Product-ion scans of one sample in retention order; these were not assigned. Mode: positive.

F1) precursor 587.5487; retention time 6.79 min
BEGIN PEAKS
184.054 / 3.70,
220.166 / 3.64,
262.910 / 6.21,
269.118 / 6.00,
558.016 / 7.02,
559.007 / 3.70,
585.221 / 3.53,
587.549 / 100.00
END PEAKS

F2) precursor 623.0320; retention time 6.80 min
BEGIN PEAKS
289.932 / 4.54,
331.944 / 9.08,
351.952 / 6.87,
353.948 / 4.13,
393.964 / 18.48,
413.971 / 13.71,
415.967 / 10.39,
455.983 / 17.77,
457.979 / 6.39,
475.991 / 18.11,
477.985 / 31.69,
540.004 / 84.34,
541.006 / 9.25,
558.015 / 27.13,
623.032 / 100.00
END PEAKS

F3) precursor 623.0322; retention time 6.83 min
BEGIN PEAKS
289.933 / 5.15,
331.945 / 8.28,
351.952 / 5.58,
353.949 / 3.68,
393.963 / 18.43,
395.962 / 4.16,
413.971 / 10.36,
415.966 / 9.37,
455.982 / 14.01,
457.982 / 4.56,
475.990 / 17.75,
477.986 / 30.02,
540.005 / 78.45,
541.009 / 10.35,
558.016 / 25.28,
623.032 / 100.00
END PEAKS

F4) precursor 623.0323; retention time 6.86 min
BEGIN PEAKS
289.931 / 5.83,
290.916 / 3.71,
331.945 / 9.64,
351.951 / 7.50,
393.964 / 18.78,
395.960 / 3.59,
413.972 / 11.73,
415.967 / 11.86,
455.983 / 15.36,
457.980 / 4.14,
475.991 / 21.62,
477.986 / 31.50,
478.984 / 3.62,
540.005 / 80.95,
541.008 / 9.09,
558.016 / 26.71,
623.033 / 100.00
END PEAKS

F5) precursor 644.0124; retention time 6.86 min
BEGIN PEAKS
135.093 / 9.25,
262.239 / 8.55,
264.255 / 81.15,
265.257 / 19.34,
280.253 / 36.57,
325.203 / 21.69,
327.217 / 18.36,
341.197 / 11.82,
500.481 / 8.69,
501.480 / 10.29,
502.494 / 100.00,
503.502 / 30.40,
518.489 / 16.27,
519.496 / 7.37,
520.504 / 73.44,
521.504 / 24.68,
522.518 / 7.86,
644.007 / 18.36
END PEAKS

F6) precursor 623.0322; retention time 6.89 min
BEGIN PEAKS
269.923 / 4.31,
287.936 / 4.04,
289.930 / 5.58,
331.945 / 6.68,
333.939 / 3.97,
351.951 / 9.15,
393.965 / 16.49,
413.972 / 12.17,
415.966 / 11.15,
455.983 / 16.25,
457.980 / 4.12,
475.991 / 18.59,
477.985 / 31.69,
478.979 / 3.75,
540.004 / 84.56,
541.007 / 12.06,
558.016 / 27.96,
623.033 / 100.00
END PEAKS

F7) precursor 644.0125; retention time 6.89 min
BEGIN PEAKS
135.090 / 7.95,
264.254 / 80.66,
265.255 / 9.16,
280.251 / 26.66,
281.261 / 7.88,
304.900 / 8.89,
325.205 / 17.18,
327.222 / 12.46,
341.198 / 11.32,
343.215 / 9.56,
500.485 / 14.88,
502.495 / 100.00,
503.498 / 27.00,
518.484 / 13.81,
520.507 / 68.60,
521.509 / 32.67,
522.527 / 12.60,
644.009 / 20.95
END PEAKS

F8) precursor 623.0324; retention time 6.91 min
BEGIN PEAKS
289.931 / 6.71,
290.914 / 4.17,
291.928 / 3.84,
331.945 / 10.79,
351.952 / 5.83,
373.956 / 3.64,
393.964 / 17.75,
413.971 / 11.50,
415.966 / 11.18,
455.983 / 16.67,
457.977 / 4.90,
475.991 / 16.87,
477.985 / 32.48,
478.984 / 3.78,
540.004 / 79.33,
541.008 / 11.44,
558.015 / 30.06,
623.032 / 100.00
END PEAKS

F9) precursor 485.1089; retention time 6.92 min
BEGIN PEAKS
264.250 / 1.36,
286.992 / 1.22,
423.200 / 1.17,
463.245 / 1.75,
485.108 / 100.00
END PEAKS

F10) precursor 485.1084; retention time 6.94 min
BEGIN PEAKS
109.071 / 3.51,
123.012 / 2.53,
188.898 / 2.47,
193.064 / 2.26,
214.901 / 2.19,
300.913 / 2.93,
405.995 / 2.35,
463.246 / 2.53,
471.316 / 2.22,
483.192 / 2.41,
485.109 / 100.00
END PEAKS

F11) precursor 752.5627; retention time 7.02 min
BEGIN PEAKS
119.058 / 5.46,
121.075 / 7.75,
133.076 / 6.84,
157.077 / 5.60,
184.054 / 11.09,
203.162 / 10.83,
269.215 / 7.04,
294.306 / 8.95,
307.290 / 11.94,
308.290 / 7.60,
361.265 / 100.00,
362.267 / 33.72,
392.287 / 33.01,
393.289 / 6.34,
437.191 / 9.48,
447.289 / 4.81,
611.539 / 11.30,
612.539 / 4.58
END PEAKS

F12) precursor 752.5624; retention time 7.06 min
BEGIN PEAKS
81.037 / 6.77,
93.039 / 6.40,
95.053 / 7.32,
133.073 / 7.26,
147.090 / 6.62,
149.109 / 7.13,
184.051 / 6.52,
203.160 / 16.54,
269.213 / 9.58,
294.309 / 7.45,
307.289 / 17.59,
330.266 / 8.24,
361.264 / 100.00,
362.268 / 35.79,
392.286 / 29.76,
437.183 / 6.81,
466.329 / 6.90,
611.540 / 14.34
END PEAKS

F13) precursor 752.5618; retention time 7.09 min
BEGIN PEAKS
97.033 / 3.86,
119.057 / 6.73,
131.060 / 4.54,
133.074 / 7.82,
203.160 / 12.14,
269.210 / 7.48,
294.304 / 10.59,
307.287 / 10.88,
308.293 / 4.98,
361.266 / 100.00,
362.269 / 20.30,
363.266 / 3.93,
392.287 / 29.08,
393.289 / 6.34,
437.188 / 5.46,
484.272 / 4.03,
611.538 / 9.28,
612.552 / 4.23
END PEAKS

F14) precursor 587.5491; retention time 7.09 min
BEGIN PEAKS
172.984 / 1.89,
193.104 / 2.49,
225.064 / 2.05,
267.104 / 1.94,
289.152 / 1.78,
443.157 / 2.15,
558.018 / 4.82,
585.374 / 2.52,
586.046 / 3.49,
587.546 / 100.00
END PEAKS

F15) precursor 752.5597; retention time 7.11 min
BEGIN PEAKS
95.053 / 5.87,
121.073 / 12.10,
129.027 / 5.87,
133.074 / 8.48,
135.088 / 5.77,
184.054 / 8.97,
203.160 / 14.51,
289.277 / 7.78,
294.305 / 7.95,
295.304 / 10.16,
307.286 / 17.71,
361.265 / 100.00,
362.268 / 38.13,
363.270 / 6.83,
392.286 / 32.54,
393.285 / 8.44,
611.543 / 9.76,
612.542 / 6.60
END PEAKS

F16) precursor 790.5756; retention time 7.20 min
BEGIN PEAKS
86.063 / 8.76,
128.116 / 3.46,
146.957 / 26.00,
175.124 / 4.19,
184.051 / 43.68,
194.991 / 3.41,
341.199 / 3.56,
585.521 / 13.54,
586.518 / 4.77,
607.511 / 24.05,
608.510 / 15.77,
609.526 / 6.28,
731.505 / 100.00,
732.505 / 48.88,
733.516 / 11.05,
735.523 / 4.82,
788.626 / 4.72,
790.573 / 39.48
END PEAKS

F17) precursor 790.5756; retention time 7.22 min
BEGIN PEAKS
119.057 / 4.22,
128.116 / 6.39,
146.955 / 33.89,
164.968 / 4.01,
184.053 / 29.35,
437.195 / 4.91,
585.520 / 8.18,
586.529 / 8.08,
588.553 / 4.01,
607.503 / 21.48,
608.515 / 13.57,
609.521 / 5.17,
731.503 / 100.00,
732.504 / 41.60,
733.511 / 11.46,
734.492 / 4.59,
735.527 / 7.55,
790.580 / 63.62
END PEAKS

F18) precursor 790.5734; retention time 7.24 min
BEGIN PEAKS
127.123 / 3.98,
146.956 / 27.71,
184.054 / 34.35,
201.142 / 4.48,
221.094 / 4.33,
226.942 / 5.49,
437.195 / 5.54,
443.215 / 3.83,
585.522 / 12.14,
586.526 / 7.00,
607.508 / 23.47,
608.503 / 8.76,
731.499 / 100.00,
732.503 / 55.62,
733.503 / 13.71,
734.509 / 8.21,
735.532 / 7.20,
790.579 / 76.27
END PEAKS

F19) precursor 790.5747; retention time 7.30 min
BEGIN PEAKS
86.063 / 8.28,
99.085 / 4.81,
128.117 / 4.18,
146.957 / 26.54,
155.157 / 3.67,
184.053 / 39.38,
401.238 / 4.97,
585.520 / 15.22,
586.530 / 12.55,
607.506 / 29.71,
608.507 / 16.30,
731.501 / 100.00,
732.507 / 52.88,
733.510 / 19.84,
734.502 / 4.93,
735.535 / 5.29,
788.070 / 3.71,
790.575 / 66.75
END PEAKS

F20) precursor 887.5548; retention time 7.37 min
BEGIN PEAKS
184.053 / 18.38,
264.255 / 13.32,
280.254 / 11.93,
350.025 / 8.11,
368.044 / 33.13,
500.480 / 9.48,
502.495 / 40.82,
503.499 / 21.59,
518.490 / 34.01,
519.493 / 13.05,
520.506 / 100.00,
521.510 / 33.96,
522.514 / 9.66,
587.550 / 25.56,
588.551 / 9.97,
701.609 / 8.68,
803.535 / 8.91,
884.699 / 8.11
END PEAKS

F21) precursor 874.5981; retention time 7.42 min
BEGIN PEAKS
85.066 / 8.26,
120.938 / 12.03,
155.156 / 10.87,
184.052 / 34.35,
207.979 / 100.00,
464.347 / 9.64,
476.315 / 8.70,
553.248 / 8.04,
587.559 / 9.93,
667.601 / 34.94,
668.606 / 24.21,
685.611 / 11.74,
686.618 / 9.93,
689.583 / 12.24,
787.559 / 25.07,
788.564 / 11.66,
790.571 / 12.39,
874.594 / 70.85
END PEAKS

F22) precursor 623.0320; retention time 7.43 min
BEGIN PEAKS
269.923 / 3.76,
289.930 / 5.86,
331.945 / 8.12,
351.951 / 5.29,
353.944 / 3.24,
391.967 / 3.34,
393.963 / 16.63,
413.971 / 11.26,
415.966 / 11.29,
455.983 / 14.27,
457.979 / 3.75,
475.990 / 17.28,
477.984 / 29.39,
540.005 / 81.47,
541.008 / 9.67,
558.014 / 24.84,
623.031 / 100.00
END PEAKS

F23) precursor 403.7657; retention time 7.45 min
BEGIN PEAKS
86.063 / 9.25,
104.076 / 20.57,
115.932 / 5.51,
124.974 / 5.20,
184.052 / 6.88,
207.049 / 5.81,
235.129 / 5.51,
343.186 / 100.00,
344.190 / 32.96,
346.194 / 5.12,
361.197 / 43.36,
362.205 / 9.25,
403.763 / 10.17
END PEAKS

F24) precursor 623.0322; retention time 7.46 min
BEGIN PEAKS
125.964 / 3.83,
269.925 / 4.18,
289.930 / 4.05,
290.916 / 4.35,
331.945 / 10.60,
351.951 / 6.96,
393.964 / 17.86,
413.971 / 11.95,
415.966 / 10.80,
455.984 / 15.49,
457.979 / 5.50,
475.990 / 16.13,
477.986 / 31.46,
478.985 / 3.85,
540.004 / 83.57,
541.005 / 9.20,
558.015 / 26.51,
623.032 / 100.00
END PEAKS

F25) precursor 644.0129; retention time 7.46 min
BEGIN PEAKS
262.237 / 11.32,
264.256 / 83.50,
265.257 / 12.20,
280.251 / 39.94,
325.200 / 19.62,
327.214 / 8.77,
339.190 / 13.39,
500.477 / 9.41,
501.489 / 8.77,
502.494 / 100.00,
503.498 / 22.96,
518.490 / 17.54,
519.495 / 21.85,
520.507 / 99.27,
521.517 / 24.08,
522.527 / 25.59,
627.541 / 10.45,
644.013 / 19.70
END PEAKS

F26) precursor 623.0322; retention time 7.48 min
BEGIN PEAKS
269.923 / 4.65,
289.933 / 5.62,
329.948 / 3.78,
331.944 / 7.62,
351.952 / 5.27,
353.946 / 4.28,
393.965 / 14.88,
395.962 / 4.38,
413.971 / 9.79,
415.968 / 8.24,
455.983 / 14.16,
457.976 / 4.96,
475.990 / 19.00,
477.985 / 31.82,
540.004 / 81.05,
541.007 / 9.25,
558.016 / 27.03,
623.032 / 100.00
END PEAKS

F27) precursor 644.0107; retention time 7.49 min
BEGIN PEAKS
107.054 / 12.45,
236.915 / 7.06,
264.255 / 90.04,
265.258 / 10.90,
280.250 / 27.37,
282.261 / 7.80,
295.142 / 6.87,
304.898 / 9.72,
327.212 / 8.61,
500.481 / 14.86,
501.482 / 6.56,
502.497 / 88.48,
503.497 / 18.64,
518.487 / 14.49,
520.509 / 100.00,
521.510 / 27.69,
522.522 / 22.97,
644.008 / 15.72
END PEAKS

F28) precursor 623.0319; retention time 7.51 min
BEGIN PEAKS
289.930 / 6.48,
291.928 / 3.54,
331.945 / 10.59,
333.940 / 4.47,
351.951 / 8.66,
353.947 / 3.54,
373.956 / 3.61,
393.964 / 19.82,
413.972 / 10.93,
415.967 / 10.86,
455.983 / 16.08,
457.979 / 6.51,
475.989 / 16.52,
477.986 / 27.34,
540.004 / 79.29,
541.009 / 9.32,
558.015 / 29.27,
623.032 / 100.00
END PEAKS

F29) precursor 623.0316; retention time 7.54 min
BEGIN PEAKS
125.964 / 3.76,
289.934 / 6.27,
291.927 / 4.16,
329.950 / 4.13,
331.944 / 8.44,
351.951 / 7.32,
393.964 / 18.48,
395.959 / 3.75,
413.972 / 13.05,
415.967 / 12.46,
455.983 / 15.36,
457.981 / 6.80,
475.990 / 15.90,
477.986 / 29.21,
540.004 / 78.24,
541.007 / 10.55,
558.015 / 25.81,
623.032 / 100.00
END PEAKS

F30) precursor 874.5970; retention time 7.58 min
BEGIN PEAKS
85.068 / 6.57,
184.052 / 23.94,
207.980 / 100.00,
478.322 / 5.85,
587.552 / 7.43,
588.554 / 10.03,
593.264 / 5.51,
667.600 / 22.58,
668.604 / 13.27,
685.620 / 9.05,
686.619 / 15.11,
687.626 / 5.98,
689.583 / 7.94,
731.508 / 5.76,
787.566 / 13.78,
788.565 / 9.30,
790.581 / 9.26,
874.598 / 37.43
END PEAKS

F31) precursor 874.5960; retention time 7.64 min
BEGIN PEAKS
120.938 / 5.78,
184.054 / 20.37,
207.980 / 100.00,
313.264 / 7.18,
359.286 / 5.20,
587.548 / 8.31,
667.601 / 33.06,
668.611 / 11.33,
685.612 / 9.35,
686.616 / 8.92,
689.591 / 6.05,
707.594 / 5.32,
731.507 / 7.22,
787.565 / 9.12,
790.582 / 4.93,
871.565 / 7.92,
872.586 / 8.34,
874.599 / 52.54
END PEAKS

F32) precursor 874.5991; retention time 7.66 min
BEGIN PEAKS
120.939 / 9.64,
184.053 / 19.60,
207.980 / 100.00,
313.261 / 5.35,
478.331 / 7.24,
587.546 / 6.45,
588.562 / 4.05,
667.600 / 26.51,
668.612 / 14.28,
685.591 / 4.13,
686.615 / 16.46,
689.582 / 11.41,
787.560 / 11.10,
788.577 / 6.02,
790.572 / 9.33,
791.586 / 4.68,
872.574 / 4.88,
874.596 / 32.40
END PEAKS

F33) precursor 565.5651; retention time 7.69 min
BEGIN PEAKS
267.252 / 3.39,
281.284 / 25.44,
282.268 / 100.00,
283.270 / 21.78,
299.293 / 11.66,
300.301 / 4.39,
301.197 / 4.49,
309.312 / 19.14,
310.300 / 90.82,
311.301 / 22.33,
327.326 / 25.10,
563.367 / 3.50,
565.566 / 7.44
END PEAKS

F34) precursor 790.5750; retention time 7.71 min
BEGIN PEAKS
85.069 / 3.52,
86.064 / 10.76,
127.120 / 3.15,
128.116 / 6.03,
146.957 / 29.79,
184.053 / 21.00,
437.181 / 3.41,
585.524 / 20.78,
586.525 / 10.17,
594.525 / 3.32,
607.504 / 33.76,
608.511 / 12.10,
731.502 / 100.00,
732.502 / 53.47,
733.505 / 16.48,
735.525 / 3.56,
790.576 / 66.85
END PEAKS

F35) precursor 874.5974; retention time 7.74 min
BEGIN PEAKS
121.075 / 4.62,
127.120 / 4.88,
184.054 / 26.10,
207.979 / 100.00,
313.259 / 6.95,
361.268 / 4.51,
587.549 / 5.44,
667.601 / 24.67,
668.609 / 9.43,
669.615 / 4.47,
686.618 / 15.31,
687.621 / 4.51,
689.588 / 12.72,
731.501 / 5.69,
787.563 / 10.24,
790.571 / 8.76,
791.584 / 4.59,
874.597 / 35.57
END PEAKS

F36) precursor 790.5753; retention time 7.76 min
BEGIN PEAKS
85.068 / 6.63,
86.063 / 5.71,
128.116 / 5.86,
146.957 / 32.37,
164.971 / 4.37,
184.053 / 18.77,
585.528 / 13.31,
586.528 / 4.97,
607.507 / 28.69,
608.510 / 10.71,
731.502 / 100.00,
732.505 / 49.07,
733.508 / 15.92,
735.526 / 3.59,
790.575 / 62.21
END PEAKS

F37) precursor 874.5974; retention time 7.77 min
BEGIN PEAKS
120.938 / 11.82,
184.053 / 24.94,
207.980 / 100.00,
208.987 / 5.30,
498.348 / 4.77,
587.547 / 8.29,
593.273 / 9.06,
667.606 / 20.64,
668.601 / 11.24,
669.597 / 4.43,
685.612 / 10.07,
686.620 / 15.61,
687.624 / 4.36,
689.584 / 5.84,
690.591 / 4.93,
787.564 / 10.41,
788.566 / 4.63,
874.600 / 49.00
END PEAKS

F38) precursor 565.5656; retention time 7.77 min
BEGIN PEAKS
264.253 / 4.41,
281.282 / 14.20,
282.266 / 100.00,
283.268 / 20.62,
299.293 / 29.44,
300.292 / 7.14,
309.316 / 14.97,
310.301 / 92.24,
311.303 / 21.57,
312.311 / 3.15,
327.327 / 26.34,
328.334 / 3.96,
562.136 / 6.36,
563.128 / 12.48,
563.358 / 4.53,
565.561 / 6.21
END PEAKS

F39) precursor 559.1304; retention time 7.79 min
BEGIN PEAKS
158.949 / 0.53,
358.055 / 0.75,
559.129 / 100.00
END PEAKS

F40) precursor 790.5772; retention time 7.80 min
BEGIN PEAKS
85.068 / 4.68,
86.064 / 6.70,
128.117 / 5.68,
146.958 / 37.45,
184.054 / 25.59,
272.130 / 3.67,
585.523 / 15.20,
586.528 / 8.47,
587.532 / 4.26,
607.510 / 36.74,
608.508 / 13.18,
609.514 / 5.14,
731.501 / 100.00,
732.505 / 48.95,
733.509 / 16.49,
734.513 / 3.65,
735.529 / 6.49,
790.574 / 71.83
END PEAKS

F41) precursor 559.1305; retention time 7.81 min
BEGIN PEAKS
90.945 / 1.56,
201.101 / 0.99,
270.096 / 1.26,
464.350 / 0.98,
559.129 / 100.00
END PEAKS

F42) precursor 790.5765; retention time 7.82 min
BEGIN PEAKS
71.049 / 4.67,
85.067 / 4.40,
86.063 / 4.51,
128.116 / 3.21,
146.956 / 31.05,
184.051 / 17.25,
585.523 / 14.04,
586.529 / 9.63,
607.507 / 32.52,
608.511 / 11.74,
609.510 / 4.26,
731.502 / 100.00,
732.504 / 45.36,
733.507 / 14.51,
734.504 / 3.05,
735.526 / 6.38,
790.575 / 65.67
END PEAKS

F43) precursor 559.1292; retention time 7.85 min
BEGIN PEAKS
225.022 / 2.72,
283.111 / 2.44,
353.153 / 2.27,
356.842 / 2.44,
411.224 / 2.68,
559.129 / 100.00
END PEAKS

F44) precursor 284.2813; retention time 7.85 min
BEGIN PEAKS
81.035 / 11.50,
88.044 / 5.63,
108.058 / 5.46,
109.033 / 6.33,
116.078 / 6.39,
119.057 / 5.23,
121.074 / 6.62,
130.056 / 4.24,
145.075 / 11.38,
149.070 / 5.34,
157.076 / 4.35,
161.073 / 6.56,
166.053 / 5.05,
169.075 / 5.11,
173.110 / 4.64,
226.153 / 4.24,
240.252 / 6.51,
284.282 / 100.00
END PEAKS

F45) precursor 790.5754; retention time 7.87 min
BEGIN PEAKS
85.069 / 4.17,
86.064 / 9.89,
128.118 / 3.83,
146.957 / 34.57,
184.053 / 26.29,
585.520 / 16.26,
586.528 / 7.47,
587.536 / 4.21,
594.526 / 3.45,
607.507 / 24.27,
608.509 / 14.39,
609.516 / 5.01,
731.502 / 100.00,
732.504 / 48.29,
733.512 / 12.27,
734.508 / 4.79,
790.576 / 62.60
END PEAKS

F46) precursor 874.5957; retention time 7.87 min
BEGIN PEAKS
120.939 / 7.97,
184.053 / 26.83,
207.979 / 100.00,
313.261 / 7.29,
587.549 / 8.20,
593.276 / 9.25,
667.601 / 29.13,
668.607 / 12.41,
685.617 / 6.51,
685.648 / 6.24,
686.622 / 9.28,
687.622 / 7.46,
689.587 / 7.69,
690.602 / 7.18,
787.565 / 11.64,
788.567 / 12.41,
790.574 / 10.63,
874.596 / 45.04
END PEAKS

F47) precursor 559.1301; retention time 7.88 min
BEGIN PEAKS
104.076 / 4.28,
343.183 / 4.33,
557.417 / 4.11,
559.130 / 100.00
END PEAKS

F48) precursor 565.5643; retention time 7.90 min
BEGIN PEAKS
281.284 / 16.88,
282.267 / 99.71,
283.270 / 32.08,
299.293 / 22.55,
300.300 / 4.56,
309.315 / 14.82,
310.300 / 100.00,
311.305 / 15.08,
312.305 / 3.69,
327.327 / 30.69,
328.327 / 6.08,
565.567 / 7.55
END PEAKS

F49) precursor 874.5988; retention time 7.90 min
BEGIN PEAKS
85.066 / 5.27,
113.105 / 7.90,
120.938 / 7.90,
184.052 / 40.94,
207.980 / 100.00,
226.931 / 7.21,
415.315 / 4.89,
587.546 / 12.03,
593.273 / 5.96,
667.604 / 29.79,
668.611 / 17.93,
685.607 / 4.96,
686.611 / 16.64,
689.587 / 9.19,
731.505 / 7.04,
787.562 / 12.10,
788.589 / 5.83,
874.601 / 49.07
END PEAKS

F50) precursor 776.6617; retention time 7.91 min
BEGIN PEAKS
120.937 / 4.67,
124.971 / 4.57,
145.975 / 3.78,
163.985 / 13.38,
184.053 / 100.00,
185.056 / 14.55,
186.056 / 7.92,
196.051 / 8.64,
463.219 / 5.10,
633.524 / 4.55,
634.522 / 4.98,
731.501 / 12.40,
732.503 / 9.77,
733.515 / 5.50,
773.632 / 8.61,
774.545 / 13.55,
774.626 / 4.90,
776.658 / 32.79
END PEAKS

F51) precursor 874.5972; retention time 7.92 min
BEGIN PEAKS
113.104 / 7.87,
120.938 / 6.83,
184.052 / 30.91,
207.980 / 100.00,
359.288 / 4.78,
587.547 / 5.99,
588.553 / 7.61,
667.602 / 30.57,
668.609 / 11.90,
669.609 / 6.16,
686.619 / 15.94,
689.589 / 4.95,
690.589 / 6.05,
731.499 / 5.91,
787.568 / 16.59,
788.577 / 7.76,
790.573 / 7.56,
874.598 / 50.00
END PEAKS

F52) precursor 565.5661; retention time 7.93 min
BEGIN PEAKS
97.070 / 3.14,
281.284 / 18.31,
282.266 / 100.00,
283.270 / 23.28,
284.279 / 3.31,
299.293 / 23.73,
300.296 / 5.28,
309.313 / 14.44,
310.300 / 80.66,
311.302 / 16.86,
312.313 / 3.14,
327.328 / 24.51,
565.566 / 17.41
END PEAKS

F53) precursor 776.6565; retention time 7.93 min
BEGIN PEAKS
163.985 / 15.91,
184.053 / 100.00,
185.057 / 10.57,
186.057 / 8.53,
196.055 / 12.01,
463.223 / 4.04,
633.518 / 7.46,
634.526 / 4.40,
731.498 / 21.24,
732.507 / 6.81,
773.625 / 4.44,
774.542 / 13.76,
774.628 / 4.87,
776.660 / 35.91
END PEAKS

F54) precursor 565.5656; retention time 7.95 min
BEGIN PEAKS
281.282 / 24.06,
282.266 / 93.90,
283.272 / 10.58,
284.276 / 3.18,
299.294 / 23.39,
300.294 / 3.13,
309.317 / 25.07,
310.300 / 100.00,
311.301 / 21.00,
327.326 / 19.60,
328.327 / 7.90,
341.232 / 3.02,
565.561 / 8.71
END PEAKS

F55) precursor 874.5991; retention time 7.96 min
BEGIN PEAKS
120.938 / 6.92,
184.052 / 20.30,
207.980 / 100.00,
208.982 / 6.85,
478.329 / 5.25,
587.554 / 8.39,
594.279 / 6.00,
667.605 / 37.77,
668.607 / 18.59,
669.605 / 8.92,
685.619 / 8.06,
686.618 / 17.91,
689.579 / 7.12,
787.567 / 11.74,
788.568 / 10.92,
790.578 / 5.15,
872.577 / 6.10,
874.593 / 44.73
END PEAKS

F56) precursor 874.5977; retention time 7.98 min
BEGIN PEAKS
120.937 / 12.35,
184.054 / 24.85,
207.980 / 100.00,
313.267 / 4.27,
381.290 / 4.41,
415.319 / 4.12,
588.546 / 6.28,
667.605 / 32.28,
668.615 / 10.60,
686.616 / 14.95,
689.584 / 4.65,
690.581 / 6.90,
707.592 / 4.83,
787.573 / 12.08,
788.567 / 7.11,
871.570 / 5.15,
872.592 / 6.57,
874.598 / 40.19
END PEAKS

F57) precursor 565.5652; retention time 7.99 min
BEGIN PEAKS
281.282 / 14.64,
282.267 / 100.00,
283.269 / 22.66,
299.294 / 35.64,
300.297 / 6.37,
309.316 / 17.08,
310.300 / 89.26,
311.304 / 23.74,
327.325 / 19.24,
328.333 / 4.03,
565.563 / 7.60
END PEAKS

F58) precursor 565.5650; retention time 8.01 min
BEGIN PEAKS
264.252 / 3.59,
281.284 / 15.56,
282.266 / 92.87,
283.272 / 17.33,
299.295 / 20.96,
300.296 / 3.77,
309.316 / 18.47,
310.300 / 100.00,
311.301 / 21.23,
327.327 / 15.93,
328.328 / 4.73,
565.559 / 9.43
END PEAKS

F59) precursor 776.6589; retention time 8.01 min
BEGIN PEAKS
120.936 / 3.39,
163.986 / 15.48,
184.053 / 100.00,
185.057 / 10.67,
186.058 / 5.53,
196.054 / 10.65,
305.199 / 4.18,
307.290 / 4.10,
445.262 / 4.10,
463.215 / 5.80,
633.517 / 8.47,
731.505 / 12.40,
732.507 / 9.67,
733.512 / 3.27,
773.623 / 10.65,
774.540 / 13.33,
774.630 / 5.05,
776.656 / 32.37
END PEAKS

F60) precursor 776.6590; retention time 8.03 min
BEGIN PEAKS
145.972 / 4.47,
163.984 / 10.37,
184.053 / 100.00,
185.055 / 10.58,
196.054 / 9.88,
307.287 / 3.15,
463.220 / 4.39,
633.524 / 6.77,
634.528 / 6.93,
731.503 / 15.00,
732.498 / 4.83,
773.632 / 9.36,
774.542 / 15.14,
774.621 / 4.35,
776.660 / 25.46
END PEAKS

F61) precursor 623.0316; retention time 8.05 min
BEGIN PEAKS
289.932 / 6.90,
331.944 / 7.64,
351.952 / 5.67,
353.946 / 5.06,
393.965 / 18.11,
413.970 / 10.82,
415.967 / 11.51,
455.983 / 17.29,
457.980 / 4.70,
475.990 / 19.79,
477.987 / 29.65,
540.005 / 83.22,
541.005 / 10.50,
558.016 / 26.08,
623.031 / 100.00
END PEAKS

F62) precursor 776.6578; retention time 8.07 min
BEGIN PEAKS
97.068 / 3.33,
120.938 / 6.13,
163.986 / 14.12,
184.053 / 100.00,
185.055 / 14.37,
196.054 / 8.36,
633.518 / 6.29,
731.501 / 14.87,
732.507 / 6.70,
733.505 / 4.73,
773.632 / 6.28,
774.544 / 15.88,
776.659 / 29.76
END PEAKS

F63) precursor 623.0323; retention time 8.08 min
BEGIN PEAKS
269.922 / 3.96,
289.931 / 4.96,
291.926 / 4.26,
331.943 / 9.28,
351.951 / 6.59,
353.949 / 4.72,
393.964 / 18.47,
413.970 / 13.34,
415.965 / 10.20,
455.983 / 16.95,
457.978 / 3.84,
475.991 / 17.53,
477.987 / 30.26,
540.004 / 83.29,
541.006 / 8.82,
558.017 / 27.29,
559.016 / 3.79,
623.032 / 100.00
END PEAKS

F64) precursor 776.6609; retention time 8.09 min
BEGIN PEAKS
163.985 / 9.09,
184.053 / 100.00,
185.056 / 16.30,
196.053 / 4.66,
307.290 / 3.72,
463.219 / 4.74,
633.521 / 7.46,
634.525 / 4.36,
731.500 / 8.20,
732.503 / 6.45,
773.628 / 6.10,
774.542 / 9.72,
774.632 / 4.07,
776.659 / 18.91
END PEAKS

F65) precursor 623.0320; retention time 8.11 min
BEGIN PEAKS
269.923 / 4.43,
289.932 / 5.10,
290.917 / 3.73,
331.944 / 9.13,
333.940 / 4.25,
351.953 / 6.56,
353.947 / 4.17,
393.963 / 17.50,
413.972 / 9.65,
415.967 / 10.34,
455.984 / 16.62,
457.981 / 3.97,
475.991 / 17.67,
477.985 / 30.73,
540.004 / 84.81,
541.007 / 10.33,
558.015 / 24.94,
623.032 / 100.00
END PEAKS

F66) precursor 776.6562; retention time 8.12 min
BEGIN PEAKS
145.973 / 4.28,
163.987 / 6.52,
184.053 / 100.00,
185.055 / 14.28,
196.053 / 9.46,
633.525 / 4.28,
731.499 / 11.36,
732.506 / 5.66,
773.628 / 8.53,
774.547 / 11.16,
776.662 / 21.33
END PEAKS

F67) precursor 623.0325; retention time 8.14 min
BEGIN PEAKS
289.931 / 5.61,
331.943 / 9.24,
351.952 / 7.04,
393.964 / 18.86,
395.962 / 3.92,
413.972 / 11.13,
415.967 / 12.96,
455.982 / 14.57,
457.981 / 4.97,
475.989 / 15.96,
477.985 / 28.50,
540.005 / 83.33,
541.006 / 9.48,
558.015 / 25.62,
623.031 / 100.00
END PEAKS

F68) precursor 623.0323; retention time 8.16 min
BEGIN PEAKS
269.924 / 3.91,
289.931 / 5.58,
290.914 / 4.39,
331.945 / 10.52,
351.949 / 6.98,
353.945 / 3.68,
373.954 / 3.68,
393.964 / 18.09,
413.971 / 10.78,
415.966 / 9.88,
455.984 / 16.73,
457.980 / 6.42,
475.990 / 20.28,
477.986 / 33.15,
540.004 / 81.70,
541.009 / 10.79,
558.016 / 27.97,
623.031 / 100.00
END PEAKS

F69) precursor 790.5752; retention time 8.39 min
BEGIN PEAKS
85.068 / 4.44,
86.064 / 9.47,
128.115 / 6.43,
146.957 / 33.23,
184.053 / 37.77,
585.527 / 11.97,
586.527 / 7.89,
594.528 / 4.86,
607.506 / 28.91,
608.512 / 17.43,
609.521 / 5.41,
731.503 / 100.00,
732.501 / 58.25,
733.507 / 12.04,
735.535 / 9.93,
736.539 / 5.32,
788.618 / 6.56,
790.574 / 55.81
END PEAKS

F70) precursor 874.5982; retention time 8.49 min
BEGIN PEAKS
120.938 / 10.70,
155.155 / 3.81,
184.052 / 15.17,
207.980 / 100.00,
208.982 / 3.62,
478.320 / 3.41,
593.285 / 3.31,
667.601 / 29.00,
668.607 / 11.81,
685.613 / 5.15,
686.617 / 14.45,
687.621 / 5.12,
689.583 / 6.90,
690.591 / 3.14,
787.563 / 11.28,
788.573 / 5.92,
872.680 / 3.94,
874.598 / 44.60
END PEAKS

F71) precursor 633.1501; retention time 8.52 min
BEGIN PEAKS
184.865 / 0.61,
633.149 / 100.00
END PEAKS

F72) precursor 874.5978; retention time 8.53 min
BEGIN PEAKS
120.938 / 8.80,
184.051 / 11.04,
207.980 / 100.00,
208.983 / 3.47,
593.286 / 3.50,
667.601 / 28.78,
668.605 / 17.21,
685.615 / 8.58,
686.619 / 10.81,
687.617 / 4.12,
689.589 / 8.17,
690.593 / 6.30,
787.564 / 12.67,
788.570 / 6.52,
874.598 / 41.28
END PEAKS

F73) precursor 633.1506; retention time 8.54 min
BEGIN PEAKS
80.914 / 0.59,
184.865 / 0.70,
209.061 / 0.56,
223.045 / 0.59,
225.045 / 0.58,
227.026 / 0.53,
279.068 / 0.63,
283.040 / 0.64,
286.991 / 0.75,
299.043 / 1.03,
327.102 / 0.60,
357.056 / 0.94,
631.468 / 0.88,
633.151 / 100.00
END PEAKS

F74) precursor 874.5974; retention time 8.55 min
BEGIN PEAKS
71.049 / 3.02,
85.068 / 4.19,
120.938 / 4.24,
184.054 / 10.17,
207.980 / 100.00,
593.279 / 3.76,
667.602 / 31.79,
668.604 / 12.82,
669.609 / 4.61,
685.615 / 7.31,
686.620 / 7.59,
687.624 / 3.85,
689.585 / 8.20,
690.586 / 3.45,
787.567 / 8.93,
788.562 / 7.12,
874.598 / 48.00
END PEAKS

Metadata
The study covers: Sarcophyton glaucum, Sarcophyton trocheliophorum
Mass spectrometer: maXis
Method: C18 reverse phase, ESI positive, maXis
Project: Sarcophyton coral samples from Palau
Tags: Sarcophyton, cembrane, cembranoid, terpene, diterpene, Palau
